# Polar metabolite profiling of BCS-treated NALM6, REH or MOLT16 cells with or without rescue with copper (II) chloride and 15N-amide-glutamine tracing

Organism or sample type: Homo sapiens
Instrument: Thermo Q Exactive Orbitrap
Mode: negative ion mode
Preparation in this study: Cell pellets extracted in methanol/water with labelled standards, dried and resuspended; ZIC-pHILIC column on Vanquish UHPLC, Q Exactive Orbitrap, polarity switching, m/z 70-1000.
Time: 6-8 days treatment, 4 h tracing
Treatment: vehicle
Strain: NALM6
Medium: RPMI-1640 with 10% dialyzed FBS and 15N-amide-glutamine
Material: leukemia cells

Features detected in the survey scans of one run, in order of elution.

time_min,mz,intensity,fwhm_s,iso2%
13.56,187.967,1.5e5,15,-
13.59,129.021,1.2e6,9,-
13.59,313.005,3.1e5,67,-
13.59,205.000,1.5e5,17,-
13.59,126.021,1.4e5,22,-
13.61,199.009,2.3e5,49,-
13.64,229.960,3.6e5,20,9
13.66,145.016,1.6e6,38,-
13.66,337.042,8.8e5,29,-
13.66,364.991,8.2e5,3,-
13.66,138.988,5.6e5,6,-
13.66,152.990,5.6e5,6,-
13.66,117.021,4.1e5,178,-
13.66,426.938,3.0e5,3,-
13.66,416.948,2.3e5,4,-
13.66,110.993,1.8e5,6,-
13.66,215.998,1.7e5,18,-
13.66,367.052,1.6e5,40,-
13.66,391.034,1.3e5,3,-
13.76,394.064,1.3e5,20,-
13.77,292.979,1.4e5,19,-
13.84,306.986,4.8e5,6,8
13.87,110.026,5.8e5,8,-
13.87,319.032,4.3e5,18,-
13.89,345.058,2.6e5,14,-
13.91,390.982,1.5e5,32,-
13.92,343.049,2.9e5,15,-
13.92,373.042,2.0e5,15,-
13.92,229.977,1.7e5,48,-
13.94,424.037,4.5e5,13,-
13.94,172.063,4.2e5,14,-
13.94,707.080,2.0e5,14,-
13.94,128.529,1.9e5,15,-
13.96,663.116,9.8e5,10,7
13.96,364.027,6.4e5,18,-
13.96,685.098,4.2e5,12,7
13.96,502.015,2.7e5,12,-
13.97,159.529,1.6e6,14,-
13.97,216.052,1.2e6,14,-
13.97,128.037,7.6e5,169,-
13.97,641.134,4.2e5,9,7
13.97,146.047,4.0e5,17,-
13.97,283.265,3.0e5,327,-
13.97,196.063,2.4e5,12,-
13.97,358.019,2.3e5,16,-
13.97,386.009,2.0e5,20,-
13.97,435.079,1.9e5,24,-
13.97,213.080,1.5e5,377,-
13.99,284.042,3.1e5,13,-
13.99,320.043,2.0e5,13,-
14.02,335.063,7.2e5,14,-
14.02,273.062,2.6e5,15,-
14.02,217.036,2.0e5,20,-
14.04,275.042,2.1e5,17,-
14.07,424.055,2.8e5,21,-
14.09,153.114,1.6e5,24,-
14.11,290.024,6.0e5,15,-
14.12,308.027,1.5e5,15,-
14.45,380.048,1.7e5,17,-
14.45,348.030,1.3e5,19,-
14.50,416.948,8.6e5,3,-
14.50,426.938,8.1e5,3,-
14.50,276.988,7.6e5,3,-
14.50,260.994,5.9e5,3,-
14.50,350.976,5.6e5,3,-
14.50,456.941,2.3e5,3,-
14.50,275.014,2.2e5,3,-
14.50,410.961,2.1e5,3,-
14.50,332.063,1.9e5,3,-
14.50,367.053,1.5e5,3,-
14.50,391.035,1.3e5,3,-
14.50,169.993,1.4e6,6,-
14.50,347.026,1.2e6,17,-
14.50,152.990,1.1e6,6,-
14.50,124.000,2.3e5,11,-
14.50,207.016,1.5e5,6,-
14.50,569.078,1.3e5,3,-
14.55,306.986,1.9e6,3,-
14.55,257.982,1.1e6,3,27
14.55,396.961,1.0e6,3,-
14.55,364.991,7.0e5,3,-
14.55,308.982,1.5e5,3,-
14.60,306.986,2.1e6,3,10
14.60,257.982,1.7e6,3,21
14.60,131.084,1.4e6,23,-
14.60,364.991,6.8e5,3,-
14.60,369.199,3.2e5,16,-
14.60,138.095,2.7e5,21,-
14.60,426.938,1.7e5,3,-
14.60,276.988,1.7e5,5,-
14.60,379.207,1.7e5,15,-
14.60,156.079,1.5e5,23,-
14.62,301.051,1.7e5,27,-
14.63,183.114,1.4e6,23,-
14.63,178.061,4.0e5,26,-
14.63,235.080,2.9e5,28,-
14.63,242.177,2.5e5,372,-
14.65,195.088,7.8e5,27,-
14.65,188.021,2.4e5,81,-
14.68,205.096,1.9e5,26,-
14.70,306.986,1.3e6,3,9
14.70,257.982,1.2e6,3,19
14.70,364.992,4.7e5,4,-
14.70,416.948,1.5e5,4,-
14.83,116.930,3.7e5,40,-
14.83,194.907,3.6e5,43,-
14.92,306.986,9.7e5,3,9
14.92,257.982,7.7e5,3,21
14.92,364.992,4.9e5,6,-
14.98,254.983,3.2e5,14,5
15.03,306.986,1.7e6,3,9
15.03,257.982,1.5e6,3,21
15.03,364.992,6.3e5,3,-
15.03,426.938,1.9e5,8,11
15.03,416.948,1.9e5,3,-
15.03,570.999,1.3e5,6,-
15.08,257.982,9.4e5,3,10
15.08,364.992,2.4e5,3,-
15.08,152.990,2.0e5,6,-
15.08,138.988,1.5e5,6,-
15.11,298.914,1.8e5,213,-
15.26,320.896,1.4e5,231,-
15.29,306.986,1.7e6,3,8
15.29,257.982,1.5e6,3,23
15.29,364.992,3.0e5,5,-
15.29,152.990,2.4e5,8,-
15.29,138.987,2.1e5,6,-
15.29,426.938,2.0e5,3,-
15.42,172.959,1.1e6,155,-
15.42,154.949,4.4e5,264,-
15.47,254.983,1.4e5,16,-
15.52,306.986,7.2e5,5,8
15.52,257.982,4.6e5,5,-
15.76,213.983,8.4e5,34,6
15.78,258.922,2.9e5,285,-
15.80,306.986,1.6e6,3,9
15.80,257.982,9.9e5,3,26
15.80,426.938,2.8e5,3,-
15.81,214.001,4.3e5,164,-
15.81,378.989,1.8e5,19,-
15.83,170.011,1.4e5,152,-
15.86,153.998,2.4e6,22,4
15.86,306.986,1.8e6,3,9
15.86,257.982,1.6e6,3,20
15.86,152.990,3.7e5,6,-
15.86,138.987,2.9e5,6,-
15.86,426.938,2.4e5,3,-
15.86,432.943,2.2e5,19,-
15.86,167.977,1.3e5,22,-
16.01,306.986,1.1e6,3,9
16.01,257.982,6.2e5,3,26
16.01,426.938,1.6e5,3,-
16.01,364.992,1.5e5,3,-
16.09,141.003,1.5e5,20,-
16.22,444.949,1.7e5,22,-
16.30,169.993,1.1e6,6,-
16.30,152.990,8.3e5,6,-
16.30,426.938,7.8e5,3,-
16.30,364.992,6.2e5,3,-
16.30,135.032,5.9e5,50,-
16.30,416.948,3.8e5,3,-
16.30,276.988,3.7e5,3,-
16.30,350.976,3.2e5,3,-
16.30,110.993,1.8e5,5,-
16.30,260.994,1.7e5,3,-
16.30,198.956,1.7e5,308,-
16.35,232.926,2.2e5,233,-
16.37,306.986,1.1e6,3,9
16.37,257.982,6.9e5,3,-
16.37,426.938,2.3e5,3,-
16.37,364.992,1.6e5,3,-
16.37,259.985,1.6e5,3,-
16.43,135.947,1.8e5,330,-
16.48,306.986,7.1e5,3,8
16.48,257.982,4.0e5,3,24
16.50,147.032,4.9e5,132,-
16.61,169.993,8.7e5,9,-
16.61,426.938,8.0e5,3,-
16.61,152.990,6.2e5,9,-
16.61,364.991,5.7e5,4,-
16.61,416.948,3.7e5,3,-
16.61,276.988,3.5e5,3,-
16.61,363.978,2.9e5,20,-
16.61,166.056,2.5e5,371,-
16.61,260.993,2.0e5,5,-
16.61,350.976,2.0e5,3,-
16.66,306.986,2.4e6,3,8
16.66,257.982,2.1e6,3,21
16.66,426.938,4.2e5,3,-
16.66,416.948,2.7e5,3,-
16.66,276.988,1.9e5,3,-
16.79,306.986,1.3e6,5,9
16.79,257.982,7.2e5,5,24
16.79,135.032,4.7e5,139,-
16.79,426.938,2.8e5,5,-
16.79,364.992,1.7e5,5,-
16.81,381.989,1.6e5,20,-
16.86,406.903,2.4e5,186,-
16.86,277.944,1.3e5,3,-
16.88,245.972,2.2e5,4,-
16.89,172.959,1.0e6,23,-
16.99,80.965,6.1e5,31,-
17.15,172.959,1.1e6,90,-
17.59,94.993,3.7e5,164,-
17.59,245.972,1.9e5,4,-
17.69,328.926,4.1e5,205,-
17.76,306.986,3.2e5,6,9
17.80,250.949,2.9e5,206,-
17.87,314.887,2.4e5,184,-
18.08,154.961,1.8e5,206,-
18.11,204.914,1.7e5,232,-
18.44,254.920,2.0e5,129,-
18.47,172.972,2.2e5,212,-
18.52,354.879,1.5e5,119,-
18.55,94.993,4.7e5,68,-
18.55,365.993,1.8e5,23,6
18.57,244.907,2.0e5,65,-
18.57,376.861,1.6e5,61,-
18.62,310.878,1.7e5,28,-
18.64,350.871,1.4e5,15,-
18.65,416.843,1.3e5,10,-
18.70,116.930,3.2e5,30,-
18.73,123.904,1.6e5,38,-
18.78,140.980,1.7e6,6,-
18.78,99.008,2.1e5,15,-
18.80,803.069,2.0e5,4,-
18.80,838.392,1.6e5,7,-
18.83,825.061,2.3e5,7,-
18.83,200.959,2.2e5,15,-
18.85,162.954,4.9e5,6,-
18.85,838.726,2.4e5,6,-
18.85,120.974,1.9e5,95,-
18.85,860.716,1.7e5,9,-
18.85,478.858,1.6e5,41,-
18.87,79.865,1.3e5,7,-
18.90,162.953,6.5e5,6,-
18.90,162.967,5.4e5,7,-
18.90,188.949,3.1e5,7,-
18.90,93.035,2.1e5,312,-
18.90,759.761,1.9e5,6,-
18.90,294.773,1.4e5,7,-
18.92,286.891,3.9e5,32,-
18.92,165.021,2.6e5,17,-
18.92,230.948,1.7e5,12,-
18.92,684.109,1.4e5,7,-
18.95,162.968,9.1e5,19,-
18.95,229.024,4.4e5,12,-
18.95,246.899,4.0e5,25,-
18.95,228.917,3.5e5,9,-
18.95,789.739,3.4e5,6,-
18.95,767.749,3.0e5,6,-
18.95,909.035,2.6e5,12,-
18.95,123.005,2.1e5,16,-
18.95,295.036,2.1e5,9,-
18.95,345.913,2.0e5,10,-
18.95,253.928,1.8e5,17,-
18.95,347.908,1.4e5,4,-
18.97,394.966,9.2e5,3,-
18.97,163.016,5.4e5,13,-
18.97,825.061,3.7e5,7,-
18.97,246.943,3.2e5,7,-
18.97,257.982,3.2e5,3,-
18.97,79.865,2.8e5,7,-
18.97,392.855,2.7e5,27,-
18.97,384.876,2.4e5,13,-
18.97,401.079,2.3e5,10,-
18.97,567.831,2.2e5,17,-
18.97,335.057,2.1e5,10,-
18.97,103.414,2.1e5,6,-
18.97,226.019,1.9e5,9,-
18.97,243.919,1.7e5,3,-
18.97,306.986,1.6e5,4,-
18.97,283.912,1.6e5,6,-
18.97,367.859,1.5e5,7,-
18.97,349.883,1.3e5,4,-
18.99,507.836,1.7e6,25,-
18.99,362.892,9.1e5,23,-
18.99,228.942,7.9e5,16,-
18.99,633.796,6.9e5,19,-
18.99,468.856,5.9e5,16,-
18.99,402.884,5.8e5,19,-
18.99,188.931,5.5e5,6,-
18.99,162.971,4.4e5,6,-
18.99,305.920,3.8e5,5,-
18.99,866.719,3.5e5,7,-
18.99,388.888,3.3e5,4,-
18.99,440.830,2.7e5,25,-
18.99,417.862,2.7e5,16,-
18.99,817.399,2.5e5,7,-
18.99,293.920,2.3e5,10,-
18.99,403.878,2.2e5,12,-
18.99,489.854,2.1e5,22,-
18.99,85.752,1.7e5,6,-
18.99,288.888,1.5e5,10,-
18.99,297.915,1.5e5,12,-
18.99,558.818,1.4e5,6,-
18.99,505.835,1.4e5,4,-
19.01,310.936,1.8e6,29,-
19.01,416.900,1.3e6,26,-
19.01,343.897,7.1e5,22,-
19.01,548.830,5.1e5,22,-
19.01,383.889,1.9e5,17,-
19.02,348.888,2.0e6,23,-
19.02,277.925,1.6e6,23,-
19.02,171.962,1.2e6,36,-
19.02,256.927,1.1e6,26,-
19.02,560.317,1.1e6,21,-
19.02,482.872,9.8e5,21,-
19.02,237.933,7.7e5,20,-
19.02,164.979,7.3e5,38,-
19.02,878.210,5.5e5,20,-
19.02,163.995,4.9e5,32,-
19.02,944.022,4.4e5,22,-
19.02,653.796,4.2e5,3,-
19.02,199.956,4.2e5,13,-
19.02,449.862,2.9e5,16,-
19.02,719.097,2.9e5,15,-
19.02,411.885,2.7e5,9,-
19.02,458.828,2.5e5,13,-
19.02,895.704,2.2e5,23,-
19.02,574.820,2.2e5,7,-
19.02,188.871,2.1e5,27,-
19.02,375.871,1.9e5,6,-
19.02,116.930,1.8e5,7,-
19.02,337.904,1.7e5,6,-
19.02,82.087,1.7e5,7,-
19.02,540.822,1.6e5,20,-
19.02,87.974,1.3e5,7,-
19.04,334.734,2.6e5,14,-
19.04,588.836,2.6e5,22,-
19.04,400.656,2.3e5,19,-
19.04,667.285,1.4e5,20,-
19.04,442.865,1.3e6,26,-
19.04,547.829,1.1e6,23,-
19.04,950.687,1.1e6,26,-
19.04,156.956,8.7e5,23,-
19.04,124.973,5.4e5,39,-
19.04,966.012,4.1e5,17,-
19.04,103.414,3.7e5,6,-
19.04,352.863,3.6e5,25,-
19.04,294.770,3.4e5,10,-
19.04,527.331,2.7e5,14,-
19.04,188.957,2.2e5,17,-
19.04,387.879,1.9e5,14,-
19.04,434.856,1.6e5,16,-
19.04,687.280,1.5e5,6,-
19.06,347.908,2.5e5,3,-
19.06,440.893,2.4e5,26,-
19.07,877.708,2.3e6,23,-
19.07,336.901,2.1e6,27,-
19.07,526.829,2.0e6,21,-
19.07,296.908,1.8e6,27,-
19.07,82.975,1.7e6,32,-
19.07,480.854,1.6e6,19,-
19.07,484.851,1.6e6,25,-
19.07,789.404,1.4e6,27,-
19.07,295.406,1.2e6,23,-
19.07,754.083,1.2e6,27,-
19.07,826.731,9.5e5,22,-
19.07,825.228,8.9e5,14,-
19.07,270.929,7.2e5,25,-
19.07,696.772,6.7e5,15,-
19.07,760.754,5.8e5,20,-
19.07,82.973,4.1e5,27,-
19.07,754.751,3.6e5,7,-
19.07,838.391,3.2e5,20,-
19.07,91.638,3.1e5,19,-
19.07,271.938,3.0e5,3,-
19.07,70.313,2.9e5,10,-
19.07,161.978,2.8e5,19,-
19.07,116.964,2.8e5,17,-
19.07,99.007,2.7e5,27,-
19.07,99.009,2.6e5,6,-
19.07,759.761,2.5e5,19,-
19.07,82.087,2.5e5,6,-
19.07,76.200,2.3e5,7,-
19.07,333.899,1.7e5,4,-
19.09,613.299,1.0e6,23,-
19.09,692.783,3.9e5,16,-
19.09,315.402,3.9e5,18,-
19.09,661.450,2.0e5,16,-
19.09,270.943,2.3e6,27,-
19.09,908.707,2.2e6,23,-
19.09,897.705,1.9e6,26,-
19.09,203.987,1.8e6,35,-
19.09,376.907,1.7e6,23,-
19.09,802.737,1.6e6,22,-
19.09,190.956,1.2e6,30,-
19.09,983.673,1.2e6,20,-
19.09,860.047,1.2e6,25,-
19.09,767.414,1.2e6,23,-
19.09,686.278,1.2e6,17,-
19.09,666.281,1.2e6,23,-
19.09,838.057,1.2e6,26,-
19.09,864.719,1.2e6,25,-
19.09,970.683,1.2e6,23,-
19.09,739.260,1.1e6,16,-
19.09,134.975,1.0e6,29,-
19.09,873.378,9.1e5,32,-
19.09,772.245,9.1e5,22,-
